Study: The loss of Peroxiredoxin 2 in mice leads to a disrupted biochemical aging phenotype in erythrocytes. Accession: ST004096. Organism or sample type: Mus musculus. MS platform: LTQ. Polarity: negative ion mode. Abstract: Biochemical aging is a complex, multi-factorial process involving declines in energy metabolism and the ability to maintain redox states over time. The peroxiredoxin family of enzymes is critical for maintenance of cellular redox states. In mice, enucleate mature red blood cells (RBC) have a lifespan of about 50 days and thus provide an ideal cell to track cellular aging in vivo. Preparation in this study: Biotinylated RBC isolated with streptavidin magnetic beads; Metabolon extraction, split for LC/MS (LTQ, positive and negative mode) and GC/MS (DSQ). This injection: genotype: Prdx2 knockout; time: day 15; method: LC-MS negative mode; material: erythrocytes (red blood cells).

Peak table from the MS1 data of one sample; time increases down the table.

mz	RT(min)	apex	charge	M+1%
486.2	3.39	1.4e3	-	-
779.5	3.40	3.3e3	-	-
266.2	3.40	1.8e3	-	-
373.6	3.40	1.8e3	-	-
313.1	3.41	7.1e3	1	30
460.1	3.41	3.0e3	1	48
468.0	3.41	1.6e3	-	-
381.5	3.41	1.6e3	-	-
340.9	3.41	1.5e3	-	-
490.6	3.41	1.5e3	-	-
412.6	3.41	1.6e3	-	-
418.9	3.41	1.4e3	-	-
366.5	3.41	1.3e3	-	-
471.9	3.42	2.2e3	-	-
247.0	3.42	2.0e3	-	-
518.4	3.42	1.7e3	-	-
432.2	3.43	9.1e3	1	33
474.2	3.43	1.7e3	-	-
494.0	3.43	1.6e3	-	-
454.3	3.43	1.6e3	-	-
220.2	3.44	1.8e3	-	-
616.8	3.44	1.4e3	-	-
396.6	3.44	1.4e3	-	-
240.2	3.44	2.7e3	-	-
274.9	3.44	2.4e3	-	-
664.8	3.44	1.4e3	-	-
338.5	3.45	2.5e3	-	-
350.9	3.45	2.3e3	-	-
315.2	3.45	2.2e3	-	-
456.3	3.45	2.1e3	-	-
550.7	3.45	1.5e3	-	-
324.6	3.45	1.5e3	-	-
539.8	3.45	1.4e3	-	-
350.3	3.46	2.4e3	-	-
327.1	3.46	2.3e3	-	-
502.7	3.46	2.0e3	1	27
450.6	3.46	1.5e3	-	-
634.0	3.46	1.3e3	-	-
154.2	3.47	2.9e3	-	-
823.5	3.47	1.8e3	1	73
717.4	3.47	1.5e3	1	43
274.1	3.47	1.3e3	-	-
286.9	3.47	2.3e3	-	-
546.4	3.47	1.4e3	-	-
492.5	3.48	1.4e3	-	-
341.1	3.48	1.4e3	-	-
439.3	3.48	1.3e3	-	-
156.2	3.49	2.3e3	-	-
441.7	3.50	2.4e3	-	-
417.8	3.50	1.7e3	-	-
505.8	3.50	1.7e3	-	-
374.0	3.50	1.5e3	-	-
671.7	3.50	1.3e3	-	-
431.1	3.51	2.0e3	-	-
326.3	3.52	2.1e3	-	-
339.0	3.52	1.9e3	1	38
363.4	3.52	1.8e3	-	-
484.5	3.52	1.5e3	-	-
643.3	3.52	1.3e3	-	-
313.2	3.53	4.9e3	-	-
436.7	3.53	1.4e3	-	-
144.3	3.53	9.1e3	-	-
228.2	3.53	5.0e3	-	-
418.5	3.53	2.0e3	-	-
686.3	3.53	1.9e3	-	-
363.1	3.53	1.4e3	-	-
440.5	3.54	3.1e3	-	-
441.3	3.54	2.6e3	-	-
442.4	3.54	1.5e3	-	-
611.8	3.54	1.5e3	-	-
202.2	3.56	4.3e3	-	-
266.6	3.56	2.8e3	-	-
344.8	3.56	2.5e3	-	-
365.2	3.56	2.3e3	-	-
400.7	3.56	1.8e3	-	-
494.2	3.56	1.5e3	-	-
412.3	3.56	1.5e3	-	-
473.1	3.56	1.5e3	-	-
506.6	3.56	1.4e3	-	-
636.5	3.56	1.4e3	-	-
393.0	3.56	1.4e3	-	-
518.1	3.56	1.8e3	-	-
302.7	3.56	1.7e3	-	-
324.7	3.56	1.7e3	-	-
418.2	3.57	3.0e3	-	-
338.6	3.57	2.6e3	-	-
258.6	3.57	2.3e3	-	-
420.1	3.57	1.7e3	-	-
373.6	3.57	1.7e3	-	-
310.2	3.58	2.0e3	-	-
322.8	3.58	1.9e3	-	-
524.4	3.58	1.5e3	-	-
362.7	3.59	2.0e3	-	-
623.9	3.59	1.4e3	-	-
342.7	3.59	1.8e3	-	-
469.1	3.60	6.6e3	1	35
434.7	3.60	1.8e3	-	-
534.4	3.60	1.3e3	-	-
303.3	3.61	2.8e3	-	-
367.2	3.61	1.7e3	-	-
